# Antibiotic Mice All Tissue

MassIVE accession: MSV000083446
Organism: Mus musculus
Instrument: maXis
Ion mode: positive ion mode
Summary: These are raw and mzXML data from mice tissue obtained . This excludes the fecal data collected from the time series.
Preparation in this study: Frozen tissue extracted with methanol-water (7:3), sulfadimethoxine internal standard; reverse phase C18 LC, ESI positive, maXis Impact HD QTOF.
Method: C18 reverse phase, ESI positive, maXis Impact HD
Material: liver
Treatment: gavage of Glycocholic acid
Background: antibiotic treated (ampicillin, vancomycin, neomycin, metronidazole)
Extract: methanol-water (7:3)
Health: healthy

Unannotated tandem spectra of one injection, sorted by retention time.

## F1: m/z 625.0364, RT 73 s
[393.9686,26]
[413.9743,28]
[455.9863,35]
[475.9973,36]
[477.9910,64]
[540.0068,135]
[541.0106,24]
[558.0153,43]
[622.0295,999]
[623.0327,237]

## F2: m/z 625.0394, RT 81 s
[393.9702,32]
[413.9760,24]
[415.9713,25]
[455.9905,22]
[477.9879,56]
[540.0072,142]
[541.0127,29]
[558.0159,41]
[622.0307,999]
[623.0323,250]

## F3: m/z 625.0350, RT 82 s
[393.9687,36]
[413.9759,28]
[415.9727,30]
[455.9879,35]
[475.9932,41]
[477.9893,60]
[540.0063,163]
[558.0190,40]
[622.0281,999]
[623.0323,268]

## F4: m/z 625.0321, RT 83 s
[393.9704,32]
[415.9742,27]
[455.9860,24]
[475.9935,26]
[477.9894,62]
[540.0058,146]
[541.0106,25]
[558.0165,49]
[622.0284,999]
[623.0330,241]

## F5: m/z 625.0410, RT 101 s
[393.9696,33]
[413.9765,32]
[415.9724,22]
[475.9896,47]
[477.9898,74]
[540.0056,148]
[541.0084,36]
[558.0143,54]
[622.0284,999]
[623.0311,283]

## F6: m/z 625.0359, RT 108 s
[331.9551,18]
[393.9706,33]
[415.9730,27]
[455.9843,19]
[475.9949,27]
[477.9888,60]
[540.0056,142]
[558.0160,33]
[622.0298,999]
[623.0334,215]

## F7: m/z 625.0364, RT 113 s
[393.9679,34]
[415.9747,26]
[455.9836,25]
[475.9938,33]
[477.9855,58]
[540.0057,151]
[541.0090,23]
[558.0172,54]
[622.0292,999]
[623.0322,278]

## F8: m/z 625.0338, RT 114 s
[393.9699,36]
[413.9718,21]
[415.9756,22]
[455.9876,28]
[477.9892,54]
[540.0062,133]
[541.0061,24]
[558.0190,31]
[622.0290,999]
[623.0335,230]

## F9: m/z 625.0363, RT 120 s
[393.9709,42]
[415.9715,29]
[455.9830,28]
[475.9918,28]
[477.9873,67]
[540.0060,111]
[541.0089,24]
[558.0156,40]
[622.0288,999]
[623.0319,257]

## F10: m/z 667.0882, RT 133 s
[145.0566,33]
[152.0604,35]
[372.8811,43]
[540.0048,126]
[572.2592,32]
[576.2245,37]
[621.9078,34]
[622.0349,999]
[622.9587,36]
[623.0320,143]

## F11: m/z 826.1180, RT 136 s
[146.0609,37]
[147.0550,37]
[188.0692,718]
[189.0761,50]
[205.0920,235]
[554.9993,39]
[622.0276,999]
[623.0311,211]
[624.0220,54]
[644.0255,67]

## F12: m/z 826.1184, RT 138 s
[146.0618,34]
[188.0704,468]
[189.0720,51]
[205.0953,135]
[206.0992,37]
[622.0301,999]
[622.9415,17]
[622.9789,18]
[623.0320,118]
[624.0347,36]

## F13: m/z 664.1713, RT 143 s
[177.0333,247]
[231.0418,139]
[293.0977,373]
[437.1514,999]
[438.1566,178]
[566.1951,782]
[567.1974,247]
[568.1912,122]
[622.0314,224]
[664.1653,209]

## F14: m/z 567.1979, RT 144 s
[135.0692,45]
[153.0593,42]
[180.0896,217]
[194.1041,93]
[253.0871,50]
[313.1414,999]
[314.1487,178]
[331.1625,49]
[349.1843,52]
[402.1421,45]

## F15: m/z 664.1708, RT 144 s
[177.0332,224]
[231.0421,137]
[259.1107,156]
[293.0971,289]
[437.1526,999]
[438.1531,201]
[566.1940,843]
[567.2037,165]
[622.0315,238]
[664.1743,178]

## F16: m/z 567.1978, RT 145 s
[120.0404,36]
[154.0750,40]
[177.0593,34]
[180.0867,191]
[194.0814,59]
[209.0938,36]
[266.2139,34]
[313.1393,999]
[314.1374,158]
[331.1492,62]

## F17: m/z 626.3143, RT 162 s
[274.1465,69]
[289.9429,52]
[456.9898,55]
[479.0009,58]
[540.0012,63]
[541.0123,103]
[622.0294,62]
[623.0370,999]
[624.0367,295]
[626.3115,97]

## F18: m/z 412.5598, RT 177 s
[97.0302,69]
[119.0395,65]
[136.0615,999]
[137.0568,49]
[169.1307,37]
[335.0645,104]
[348.0929,55]
[359.0650,56]
[379.0095,102]
[397.0197,190]

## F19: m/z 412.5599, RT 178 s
[136.0371,93]
[136.0619,999]
[137.0654,70]
[154.9411,74]
[172.9503,116]
[243.0777,62]
[359.0827,73]
[379.0111,67]
[397.0225,104]
[397.0800,59]

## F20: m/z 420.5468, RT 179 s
[51.0449,65]
[136.0613,999]
[173.0922,68]
[186.1250,93]
[208.0985,76]
[225.0031,64]
[254.1546,76]
[292.1054,68]
[315.0230,97]
[394.9854,202]

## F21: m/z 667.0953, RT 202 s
[143.1165,335]
[187.0699,230]
[189.0883,137]
[227.0679,415]
[245.0758,329]
[288.1142,264]
[316.1116,999]
[387.1511,365]
[388.1620,196]
[622.0295,469]

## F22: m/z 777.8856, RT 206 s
[133.0596,220]
[187.0728,146]
[227.0650,275]
[245.0739,221]
[258.1068,137]
[288.1178,286]
[316.1137,926]
[387.1539,999]
[388.1589,251]
[468.2013,127]

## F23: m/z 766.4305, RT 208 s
[129.0986,61]
[204.0848,115]
[261.1261,999]
[341.0644,61]
[343.1926,72]
[371.1731,62]
[428.0372,259]
[456.2480,61]
[535.0804,70]
[605.0203,67]

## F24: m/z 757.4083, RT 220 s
[185.0887,137]
[243.1327,218]
[256.1622,348]
[262.1006,79]
[284.1586,999]
[285.1641,114]
[375.1838,92]
[383.2334,554]
[384.2315,182]
[496.3117,83]

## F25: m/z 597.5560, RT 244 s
[120.0800,194]
[129.0995,91]
[160.1158,88]
[176.1088,90]
[221.1274,999]
[222.1293,255]
[226.1173,165]
[249.1222,241]
[331.1574,114]
[574.2911,73]

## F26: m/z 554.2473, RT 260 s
[191.1430,71]
[355.2586,74]
[373.2672,63]
[462.2723,69]
[501.2251,73]
[518.2174,167]
[520.2585,59]
[536.2361,610]
[537.2356,169]
[554.2443,999]

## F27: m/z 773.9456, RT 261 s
[126.0224,90]
[355.2620,56]
[462.2652,223]
[463.2693,53]
[480.2766,999]
[481.2810,309]
[482.2805,63]
[498.2897,205]
[499.2896,83]
[516.2960,57]

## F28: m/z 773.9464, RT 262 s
[102.0529,55]
[126.0202,118]
[337.2482,73]
[355.2637,83]
[462.2622,305]
[463.2720,91]
[480.2776,999]
[481.2803,455]
[482.2889,135]
[498.2863,294]

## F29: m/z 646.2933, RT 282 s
[110.0650,57]
[116.0716,57]
[157.9959,56]
[217.1604,54]
[462.2713,57]
[554.2466,999]
[555.2474,338]
[556.2464,168]
[557.2571,68]
[572.2734,72]

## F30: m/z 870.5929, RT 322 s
[120.0806,999]
[136.0743,720]
[159.0904,695]
[486.2008,288]
[600.2378,320]
[656.0382,484]
[656.2071,492]
[656.3722,294]
[786.8492,463]
[787.0521,472]
